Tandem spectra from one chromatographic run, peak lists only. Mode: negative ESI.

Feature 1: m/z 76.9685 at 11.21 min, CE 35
- Vs [50-100%]: 76.9685
- W [0-4%]: 59.9658

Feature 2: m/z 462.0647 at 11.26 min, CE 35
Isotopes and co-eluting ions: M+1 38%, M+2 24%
- Vs [50-100%]: 78.9573	96.9682
- S [15-50%]: 134.0452	157.0947	207.1640	209.9592	406.4393	443.8237

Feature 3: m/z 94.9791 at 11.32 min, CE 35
- Vs [50-100%]: 76.9685
- S [15-50%]: 94.9790

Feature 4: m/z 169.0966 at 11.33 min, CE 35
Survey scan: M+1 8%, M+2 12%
- Vs [50-100%]: 169.0968
- M [4-15%]: 71.0122	109.0563	125.0959
- W [0-4%]: 50.0094	70.9675	80.9220

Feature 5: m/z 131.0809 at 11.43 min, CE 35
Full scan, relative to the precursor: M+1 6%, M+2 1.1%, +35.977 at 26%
- Vs [50-100%]: 131.0809
- M [4-15%]: 87.0434
- W [0-4%]: 68.9764	69.0065	80.9723	89.0130	101.9435

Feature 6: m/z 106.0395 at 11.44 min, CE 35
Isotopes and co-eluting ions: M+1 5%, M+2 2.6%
- Vs [50-100%]: 106.0395
- M [4-15%]: 64.0177	65.0130
- W [0-4%]: 51.9342	62.0538	100.8790

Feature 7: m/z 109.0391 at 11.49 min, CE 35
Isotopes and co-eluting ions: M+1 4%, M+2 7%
- Vs [50-100%]: 59.8564	60.3472	65.5673	74.9795	88.2259	91.1858

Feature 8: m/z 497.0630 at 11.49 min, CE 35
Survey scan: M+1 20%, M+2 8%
- Vs [50-100%]: 128.0339	143.0443
- S [15-50%]: 63.9133	83.0084	134.8945	144.0181	148.0050	179.0453	187.8795	304.0591

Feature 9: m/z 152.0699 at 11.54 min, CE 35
- Vs [50-100%]: 129.1282	149.0386

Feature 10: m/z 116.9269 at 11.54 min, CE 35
- Vs [50-100%]: 116.9269
- S [15-50%]: 99.9242
- W [0-4%]: 60.9916	73.0280

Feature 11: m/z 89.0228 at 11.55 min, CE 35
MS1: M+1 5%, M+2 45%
- Vs [50-100%]: 89.0228
- M [4-15%]: 70.1911	71.0121
- W [0-4%]: 68.6308

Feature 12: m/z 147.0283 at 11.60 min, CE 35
- Vs [50-100%]: 87.0071	147.0271
- S [15-50%]: 61.9868	85.0277	92.0474

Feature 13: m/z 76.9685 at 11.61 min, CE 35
- Vs [50-100%]: 76.9685
- W [0-4%]: 59.9657

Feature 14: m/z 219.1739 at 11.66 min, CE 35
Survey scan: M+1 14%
- Vs [50-100%]: 219.1740
- W [0-4%]: 78.9576	90.9485

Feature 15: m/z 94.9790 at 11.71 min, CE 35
- Vs [50-100%]: 76.9685
- S [15-50%]: 94.9790

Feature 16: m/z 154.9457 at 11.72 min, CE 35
- Vs [50-100%]: 154.9458
- W [0-4%]: 76.9687	136.9349

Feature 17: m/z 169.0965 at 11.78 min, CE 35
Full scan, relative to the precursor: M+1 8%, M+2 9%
- Vs [50-100%]: 169.0967
- M [4-15%]: 71.0123	125.0958
- W [0-4%]: 59.9934	78.8914

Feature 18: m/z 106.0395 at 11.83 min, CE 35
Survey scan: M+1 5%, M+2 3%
- Vs [50-100%]: 106.0394
- M [4-15%]: 64.0175	65.0130
- W [0-4%]: 79.0286

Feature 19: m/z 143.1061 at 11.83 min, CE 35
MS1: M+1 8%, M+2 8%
- Vs [50-100%]: 143.1061
- M [4-15%]: 99.0432	110.9382
- W [0-4%]: 50.0570	70.9527

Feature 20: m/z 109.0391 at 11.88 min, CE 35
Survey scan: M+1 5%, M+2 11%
- Vs [50-100%]: 53.0759	63.0143	72.0717	75.9029	78.9360

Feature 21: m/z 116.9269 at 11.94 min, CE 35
- Vs [50-100%]: 116.9269
- S [15-50%]: 99.9242
- W [0-4%]: 73.0279

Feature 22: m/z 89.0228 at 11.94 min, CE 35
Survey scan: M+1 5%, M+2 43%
- Vs [50-100%]: 89.0228
- W [0-4%]: 56.9321	62.9187	73.0101

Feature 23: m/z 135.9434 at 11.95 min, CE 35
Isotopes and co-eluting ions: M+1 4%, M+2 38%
- Vs [50-100%]: 109.9403	135.9433
- M [4-15%]: 109.0392	114.9566

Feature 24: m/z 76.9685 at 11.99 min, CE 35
- Vs [50-100%]: 76.9685
- W [0-4%]: 59.9657

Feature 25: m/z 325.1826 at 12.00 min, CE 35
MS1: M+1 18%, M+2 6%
- Vs [50-100%]: 325.1830
- M [4-15%]: 183.0110
- W [0-4%]: 267.1289

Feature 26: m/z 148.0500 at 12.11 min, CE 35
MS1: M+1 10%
- Vs [50-100%]: 59.2524	79.9557	138.4609

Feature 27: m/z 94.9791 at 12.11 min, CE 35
- Vs [50-100%]: 76.9685
- S [15-50%]: 94.9790

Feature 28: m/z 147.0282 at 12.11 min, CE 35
- Vs [50-100%]: 61.9868	85.0280	147.0280
- S [15-50%]: 85.9005	87.0075	87.9655	113.0167

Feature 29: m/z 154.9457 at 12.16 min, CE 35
- Vs [50-100%]: 154.9460
- W [0-4%]: 76.9686	136.9354

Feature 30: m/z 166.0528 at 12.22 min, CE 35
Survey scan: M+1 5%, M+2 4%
- Vs [50-100%]: 166.0528
- S [15-50%]: 79.9558
- W [0-4%]: 80.9636

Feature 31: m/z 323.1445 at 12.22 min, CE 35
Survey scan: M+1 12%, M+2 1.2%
- Vs [50-100%]: 89.0228	101.0228	143.0811
- S [15-50%]: 59.0123	71.0123	113.0225	119.0336	323.1428
- M [4-15%]: 62.0851	72.9913	87.0070	91.0292	296.9055

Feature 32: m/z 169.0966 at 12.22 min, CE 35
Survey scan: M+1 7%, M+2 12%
- Vs [50-100%]: 169.0968
- M [4-15%]: 71.0124	125.0959

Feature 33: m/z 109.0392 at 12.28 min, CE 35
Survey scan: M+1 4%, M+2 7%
- Vs [50-100%]: 52.8564	88.0284	94.7890

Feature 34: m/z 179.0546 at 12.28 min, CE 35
- Vs [50-100%]: 156.9195
- S [15-50%]: 90.0752	122.9666	161.0439	179.0549

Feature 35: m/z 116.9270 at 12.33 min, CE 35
- Vs [50-100%]: 116.9269
- S [15-50%]: 99.9242
- W [0-4%]: 60.9916	73.0280

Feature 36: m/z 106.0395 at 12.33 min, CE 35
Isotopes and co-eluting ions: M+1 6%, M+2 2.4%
- Vs [50-100%]: 106.0395
- S [15-50%]: 65.0131
- M [4-15%]: 64.0177
- W [0-4%]: 79.9778

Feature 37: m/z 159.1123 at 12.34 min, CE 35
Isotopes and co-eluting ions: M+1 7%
- Vs [50-100%]: 159.1124
- S [15-50%]: 78.9575
- W [0-4%]: 56.0480	83.0490	118.9406	132.0547

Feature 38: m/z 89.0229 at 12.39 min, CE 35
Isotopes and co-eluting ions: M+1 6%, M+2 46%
- Vs [50-100%]: 89.0228
- M [4-15%]: 68.9096	71.0126	73.0100

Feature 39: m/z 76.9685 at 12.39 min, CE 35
- Vs [50-100%]: 76.9685
- W [0-4%]: 59.9656

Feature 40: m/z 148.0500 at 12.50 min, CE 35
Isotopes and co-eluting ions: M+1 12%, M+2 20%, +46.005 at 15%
- Vs [50-100%]: 62.9901	65.9092	67.0108	79.9558	97.9365	97.9425	102.0529	102.9111

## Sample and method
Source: Mus musculus
Instrument: Thermo Q Exactive Orbitrap
Genotype: Akita (diabetic dam)
Method: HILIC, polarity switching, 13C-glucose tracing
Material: placenta
Sample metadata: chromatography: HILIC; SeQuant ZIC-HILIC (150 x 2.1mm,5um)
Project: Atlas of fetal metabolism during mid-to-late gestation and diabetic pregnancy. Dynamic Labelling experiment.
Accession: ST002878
